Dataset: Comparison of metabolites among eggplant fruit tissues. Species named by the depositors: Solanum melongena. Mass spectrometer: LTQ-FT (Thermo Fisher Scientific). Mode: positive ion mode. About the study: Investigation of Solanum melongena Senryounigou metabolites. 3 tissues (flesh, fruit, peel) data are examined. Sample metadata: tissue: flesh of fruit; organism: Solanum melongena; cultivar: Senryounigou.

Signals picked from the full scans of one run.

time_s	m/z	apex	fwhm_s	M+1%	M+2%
2887	376.019	2.1e3	28	-	-
2887	1494.448	1.4e3	33	-	-
2887	1141.576	1.3e3	65	-	-
2887	569.817	9.1e2	72	-	-
2887	1142.617	7.9e2	26	-	-
2887	707.446	7.5e2	10	-	-
2887	725.479	7.4e2	18	-	-
2890	236.180	1.3e3	16	-	-
2890	725.461	7.8e2	37	-	-
2892	304.641	1.2e3	75	-	-
2895	707.480	1.3e3	64	-	-
2895	1102.793	1.2e3	111	-	-
2895	1139.527	1.2e3	39	-	-
2895	188.017	1.1e3	127	-	-
2895	1019.771	1.1e3	27	-	-
2895	1102.539	1.1e3	21	-	-
2895	738.472	9.6e2	31	-	-
2895	378.007	7.4e2	13	-	-
2895	610.233	7.3e2	24	-	-
2895	1133.882	6.0e2	24	-	-
2898	376.019	2.1e3	32	-	-
2898	727.510	1.8e3	102	-	-
2898	1141.747	1.3e3	105	-	-
2898	379.032	8.3e2	27	-	-
2898	378.057	5.4e2	29	-	-
2898	235.168	5.3e2	26	-	-
2900	377.041	2.3e3	95	-	-
2900	378.050	8.5e2	51	-	-
2900	569.835	5.2e2	19	-	-
2903	378.016	1.8e3	11	-	-
2903	562.322	1.4e3	59	-	-
2903	1125.605	8.4e2	53	-	-
2903	561.838	7.6e2	19	-	-
2906	1101.829	9.6e2	22	-	-
2906	391.264	5.9e2	16	-	-
2908	810.441	1.2e3	85	-	-
2911	1125.769	1.2e3	21	-	-
2911	1102.644	9.2e2	46	-	-
2911	872.503	6.7e2	29	-	-
2914	710.484	1.3e3	43	-	-
2914	842.672	1.1e3	58	-	-
2916	308.001	1.5e3	38	-	-
2916	1494.449	1.4e3	30	-	-
2916	717.527	1.1e3	19	-	-
2916	874.584	1.1e3	43	-	-
2916	610.261	1.0e3	33	-	-
2919	1119.696	2.6e3	92	-	-
2919	309.242	1.4e3	19	-	-
2919	742.539	1.2e3	27	-	-
2919	1104.706	9.1e2	24	-	-
2919	810.873	8.0e2	41	-	-
2922	569.827	1.2e3	48	-	-
2922	610.297	1.0e3	35	-	-
2922	724.471	8.6e2	33	-	-
2922	377.030	5.0e2	22	-	-
2927	609.267	1.6e3	171	-	-
2927	1038.782	1.5e3	73	-	-
2927	1141.617	1.3e3	54	-	-
2927	810.370	1.1e3	49	-	-
2927	1120.756	1.1e3	32	-	-
2927	1133.572	8.7e2	22	-	-
2930	378.038	2.7e3	72	-	-
2930	378.016	2.1e3	30	-	-
2930	1014.792	1.3e3	87	-	-
2930	1125.516	1.0e3	141	-	-
2930	1124.477	8.9e2	25	-	-
2930	1126.654	6.5e2	30	-	-
2933	998.771	1.2e3	41	-	-
2933	810.460	9.6e2	67	-	-
2933	380.027	9.2e2	82	-	-
2935	1139.485	1.0e3	62	-	-
2935	1140.530	8.6e2	60	-	-
2935	1021.752	8.5e2	49	-	-
2938	540.947	2.2e3	84	-	-
2938	1141.707	1.5e3	116	-	-
2938	1118.629	1.2e3	79	-	-
2938	745.422	1.1e3	57	-	-
2938	561.841	9.1e2	114	-	-
2941	378.029	1.9e3	146	-	-
2944	378.016	2.0e3	79	-	-
2944	717.526	1.5e3	38	-	-
2944	1036.637	8.9e2	22	-	-
2944	738.473	8.6e2	33	-	-
2944	729.447	8.5e2	100	-	-
2944	1124.437	8.2e2	27	277	-
2946	376.019	1.9e3	30	-	-
2946	702.214	1.8e3	41	68	-
2946	810.944	8.3e2	41	-	-
2949	709.471	1.9e3	165	-	-
2949	1135.751	1.6e3	284	-	-
2949	1139.525	1.2e3	84	-	-
2949	235.169	6.1e2	27	-	-
2952	1118.653	1.3e3	79	-	-
2952	1132.614	1.2e3	114	-	-
2952	1119.817	1.1e3	116	-	-
2952	610.308	1.0e3	14	-	-
2952	1102.537	1.0e3	33	-	-
2952	707.416	9.3e2	24	-	-
2952	551.854	9.2e2	43	-	-
2952	610.298	8.7e2	27	-	-
